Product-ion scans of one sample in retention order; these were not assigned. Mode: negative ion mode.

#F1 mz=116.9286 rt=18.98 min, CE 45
#mz	abundance
99.9255	999
116.9282	61

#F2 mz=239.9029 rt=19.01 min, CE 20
#mz	abundance
102.8569	106
114.0691	88
126.8922	91
143.0641	87
149.9075	232
151.9229	999
167.9180	183
192.8156	118

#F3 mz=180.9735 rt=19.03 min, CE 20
#mz	abundance
44.9979	999
92.9197	839
92.9934	304
108.9903	44
112.9853	350
136.8717	37
136.9095	227
136.9832	821
180.9734	60

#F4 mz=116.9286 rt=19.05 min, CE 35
#mz	abundance
73.0292	40
99.9255	999
116.9282	330

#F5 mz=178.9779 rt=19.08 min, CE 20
#mz	abundance
44.9979	571
86.9828	50
90.8589	51
90.9241	83
90.9978	494
100.9156	52
109.0132	54
113.8724	55
123.9274	53
134.9876	999
150.9539	78
151.0108	55
158.8542	52
178.9773	89

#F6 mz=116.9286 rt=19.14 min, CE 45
#mz	abundance
99.9255	999
116.9282	59

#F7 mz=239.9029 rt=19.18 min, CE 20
#mz	abundance
47.9383	105
84.0446	104
101.0873	118
143.9159	116
149.9070	225
151.9229	999
167.9180	217
196.8014	118

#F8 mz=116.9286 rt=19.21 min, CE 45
#mz	abundance
99.9254	999
116.9281	63

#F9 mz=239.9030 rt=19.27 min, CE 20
#mz	abundance
146.9297	106
149.9070	156
151.9229	999
167.9178	324

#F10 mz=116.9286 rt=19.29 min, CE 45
#mz	abundance
99.9255	999
116.9282	58

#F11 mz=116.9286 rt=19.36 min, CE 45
#mz	abundance
99.9255	999
116.9282	64

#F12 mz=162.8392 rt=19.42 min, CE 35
#mz	abundance
44.9978	999
49.9075	296
58.8932	281
61.0249	312
74.9536	414
92.9957	419
118.9922	537

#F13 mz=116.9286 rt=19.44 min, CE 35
#mz	abundance
73.0292	48
99.9255	999
116.9282	268

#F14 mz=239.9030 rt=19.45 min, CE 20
#mz	abundance
48.9141	129
76.9857	118
126.8675	130
149.9071	284
151.9230	999
167.9183	326
176.0539	146

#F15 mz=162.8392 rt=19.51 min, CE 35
#mz	abundance
44.9978	999
87.0948	300
92.9954	626
160.8464	358

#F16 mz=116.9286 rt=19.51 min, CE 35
#mz	abundance
73.0292	47
99.9255	999
116.9282	278

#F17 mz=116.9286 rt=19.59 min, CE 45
#mz	abundance
99.9255	999
116.9282	67

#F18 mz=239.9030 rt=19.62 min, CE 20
#mz	abundance
73.9815	109
86.0442	135
108.1292	124
149.9075	199
151.9230	999
167.9183	236
183.9121	129

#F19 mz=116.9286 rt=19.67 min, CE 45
#mz	abundance
99.9254	999
116.9281	63

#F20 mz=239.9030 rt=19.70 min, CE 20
#mz	abundance
74.9143	120
149.9075	191
151.9229	999
167.9178	218

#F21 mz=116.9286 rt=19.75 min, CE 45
#mz	abundance
99.9255	999
116.9282	66

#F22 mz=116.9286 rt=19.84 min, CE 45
#mz	abundance
99.9254	999
116.9281	53

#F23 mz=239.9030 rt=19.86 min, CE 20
#mz	abundance
45.0001	201
88.0950	172
112.9811	262
122.8862	180
149.9076	250
151.9228	999
167.9180	213

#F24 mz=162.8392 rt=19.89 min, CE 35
#mz	abundance
40.9159	230
44.9979	999
54.9275	268
58.9347	214
83.0527	240
92.9956	583
107.0676	229
162.8383	304

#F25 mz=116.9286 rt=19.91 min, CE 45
#mz	abundance
99.9255	999
116.9282	47

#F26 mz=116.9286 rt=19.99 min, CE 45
#mz	abundance
99.9255	999
116.9282	50

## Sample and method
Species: Homo sapiens
Acquired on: Thermo Orbitrap Fusion Lumos Tribrid
Preparation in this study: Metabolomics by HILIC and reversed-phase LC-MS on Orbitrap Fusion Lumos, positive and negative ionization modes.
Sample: treatment: rapamycin (mTOR inhibitor); method: reversed-phase negative mode; material: CAR-T cells; health: leukemia, short-term responder to CD19 CAR T therapy; outcome: Short term responders
Study: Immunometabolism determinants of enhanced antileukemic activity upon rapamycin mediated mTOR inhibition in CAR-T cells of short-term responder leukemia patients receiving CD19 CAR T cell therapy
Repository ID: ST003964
